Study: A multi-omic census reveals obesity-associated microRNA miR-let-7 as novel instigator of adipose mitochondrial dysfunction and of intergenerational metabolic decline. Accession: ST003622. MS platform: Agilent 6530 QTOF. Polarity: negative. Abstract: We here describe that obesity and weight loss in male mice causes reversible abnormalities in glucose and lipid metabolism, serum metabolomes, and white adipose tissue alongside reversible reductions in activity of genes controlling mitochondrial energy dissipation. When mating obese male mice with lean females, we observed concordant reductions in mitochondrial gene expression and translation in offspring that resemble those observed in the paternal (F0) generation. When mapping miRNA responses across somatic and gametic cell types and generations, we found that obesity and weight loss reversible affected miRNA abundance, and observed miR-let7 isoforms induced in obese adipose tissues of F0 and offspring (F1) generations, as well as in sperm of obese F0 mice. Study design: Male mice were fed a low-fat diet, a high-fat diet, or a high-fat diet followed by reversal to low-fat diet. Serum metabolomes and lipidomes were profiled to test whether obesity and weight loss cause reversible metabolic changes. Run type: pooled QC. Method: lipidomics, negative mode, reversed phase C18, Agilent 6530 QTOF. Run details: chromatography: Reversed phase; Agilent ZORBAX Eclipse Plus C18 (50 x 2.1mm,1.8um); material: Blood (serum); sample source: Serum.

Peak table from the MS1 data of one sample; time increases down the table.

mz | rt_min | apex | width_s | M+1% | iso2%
234.975 | 2.38 | 9.4e2 | 23 | - | -
225.006 | 2.38 | 9.1e2 | 3 | - | -
179.057 | 2.39 | 8.8e2 | 11 | - | -
471.191 | 2.39 | 8.5e2 | 1 | - | -
256.236 | 2.40 | 1.3e3 | 8 | - | -
468.306 | 2.40 | 1.2e3 | 2 | - | -
639.402 | 2.40 | 1.1e3 | 8 | 44 | -
657.216 | 2.41 | 1.8e3 | 6 | 36 | -
575.212 | 2.41 | 1.6e3 | 9 | 50 | -
775.432 | 2.41 | 1.1e3 | 5 | 53 | -
523.253 | 2.41 | 1.0e3 | 6 | - | -
663.231 | 2.41 | 9.6e2 | 8 | 41 | -
171.099 | 2.41 | 8.6e2 | 13 | - | -
351.197 | 2.42 | 1.6e3 | 6 | - | -
741.511 | 2.42 | 1.5e3 | 6 | 39 | -
365.235 | 2.42 | 1.3e3 | 5 | - | -
376.101 | 2.42 | 1.3e3 | 15 | - | -
577.317 | 2.42 | 1.3e3 | 9 | 53 | -
311.172 | 2.42 | 1.1e3 | 11 | - | -
687.410 | 2.42 | 1.1e3 | 6 | 37 | -
601.280 | 2.42 | 1.0e3 | 10 | 45 | -
321.205 | 2.42 | 1.0e3 | 10 | - | -
400.150 | 2.42 | 9.6e2 | 7 | - | -
256.234 | 2.47 | 1.4e3 | 7 | - | -
291.200 | 2.47 | 9.9e2 | 18 | - | -
391.259 | 2.48 | 1.6e3 | 7 | - | -
353.204 | 2.48 | 1.2e3 | 6 | - | -
629.312 | 2.48 | 1.1e3 | 9 | 44 | -
197.050 | 2.48 | 9.8e2 | 8 | - | -
276.992 | 2.48 | 1.5e3 | 11 | - | -
179.055 | 2.48 | 8.4e2 | 16 | - | -
550.286 | 2.49 | 1.9e3 | 9 | - | -
309.175 | 2.49 | 1.6e3 | 13 | - | -
489.277 | 2.49 | 1.6e3 | 21 | - | -
225.003 | 2.50 | 1.3e3 | 5 | - | -
475.206 | 2.50 | 9.0e2 | 10 | - | -
389.190 | 2.50 | 1.6e3 | 1 | - | -
655.421 | 2.51 | 1.3e3 | 4 | 51 | -
389.196 | 2.52 | 1.2e3 | 3 | - | -
151.001 | 2.52 | 8.2e2 | 2 | - | -
454.119 | 2.53 | 8.6e2 | 17 | - | -
216.934 | 2.53 | 1.0e3 | 5 | - | -
232.975 | 2.53 | 8.7e2 | 8 | - | -
233.028 | 2.54 | 1.1e3 | 9 | - | -
113.099 | 2.56 | 8.2e2 | 1 | - | -
291.007 | 2.56 | 9.3e2 | 15 | - | -
373.011 | 2.57 | 1.0e3 | 7 | - | -
101.003 | 2.58 | 1.2e3 | 15 | - | -
456.998 | 2.58 | 9.6e2 | 2 | - | -
155.002 | 2.59 | 9.1e2 | 8 | - | -
551.032 | 2.60 | 9.6e2 | 12 | - | -
197.051 | 2.60 | 9.0e2 | 7 | - | -
423.150 | 2.61 | 1.1e3 | 12 | - | -
468.321 | 2.61 | 8.4e2 | 3 | - | -
150.999 | 2.62 | 9.2e2 | 13 | - | -
242.220 | 2.62 | 1.5e3 | 6 | - | -
323.221 | 2.63 | 1.2e3 | 6 | - | -
181.071 | 2.63 | 8.3e2 | 18 | - | -
159.977 | 2.63 | 1.6e3 | 20 | - | -
323.218 | 2.64 | 1.8e3 | 4 | - | -
309.176 | 2.64 | 1.8e3 | 43 | - | -
158.938 | 2.64 | 1.2e3 | 14 | - | -
1034.345 | 2.64 | 8.4e2 | 4 | - | -
216.933 | 2.64 | 8.4e2 | 3 | - | -
113.072 | 2.65 | 1.5e3 | 58 | - | -
113.101 | 2.65 | 9.0e2 | 15 | - | -
456.992 | 2.65 | 8.6e2 | 7 | - | -
218.006 | 2.65 | 1.9e3 | 14 | - | -
232.976 | 2.66 | 1.1e3 | 4 | - | -
217.122 | 2.66 | 1.0e3 | 3 | - | -
233.025 | 2.67 | 9.0e2 | 2 | - | -
374.989 | 2.67 | 8.8e2 | 4 | - | -
282.251 | 2.67 | 8.3e2 | 4 | - | -
752.511 | 2.68 | 8.4e2 | 5 | 46 | -
441.251 | 2.68 | 9.6e2 | 22 | - | -
291.200 | 2.68 | 1.2e3 | 3 | - | -
225.010 | 2.69 | 8.3e2 | 2 | - | -
277.211 | 2.69 | 1.1e3 | 1 | - | -
216.937 | 2.69 | 9.0e2 | 5 | - | -
113.989 | 2.70 | 1.3e3 | 17 | - | -
138.019 | 2.70 | 9.4e2 | 4 | - | -
397.227 | 2.71 | 1.2e3 | 7 | - | -
277.201 | 2.71 | 8.4e2 | 1 | - | -
197.049 | 2.71 | 8.4e2 | 30 | - | -
671.266 | 2.71 | 1.3e3 | 5 | 41 | -
734.502 | 2.72 | 1.3e3 | 4 | 61 | -
233.028 | 2.72 | 1.1e3 | 17 | - | -
337.224 | 2.72 | 1.1e3 | 4 | - | -
778.526 | 2.73 | 1.3e3 | 5 | 61 | -
269.248 | 2.73 | 8.7e2 | 2 | - | -
446.204 | 2.74 | 1.8e3 | 67 | - | -
59.098 | 2.74 | 1.1e3 | 13 | - | -
305.218 | 2.75 | 1.2e3 | 4 | - | -
337.212 | 2.75 | 1.3e3 | 2 | - | -
347.220 | 2.75 | 1.1e3 | 6 | - | -
400.143 | 2.75 | 9.2e2 | 11 | - | -
683.231 | 2.76 | 1.6e3 | 9 | 38 | -
689.247 | 2.76 | 1.4e3 | 9 | - | -
497.207 | 2.76 | 1.2e3 | 9 | - | -
712.456 | 2.77 | 1.8e3 | 8 | - | -
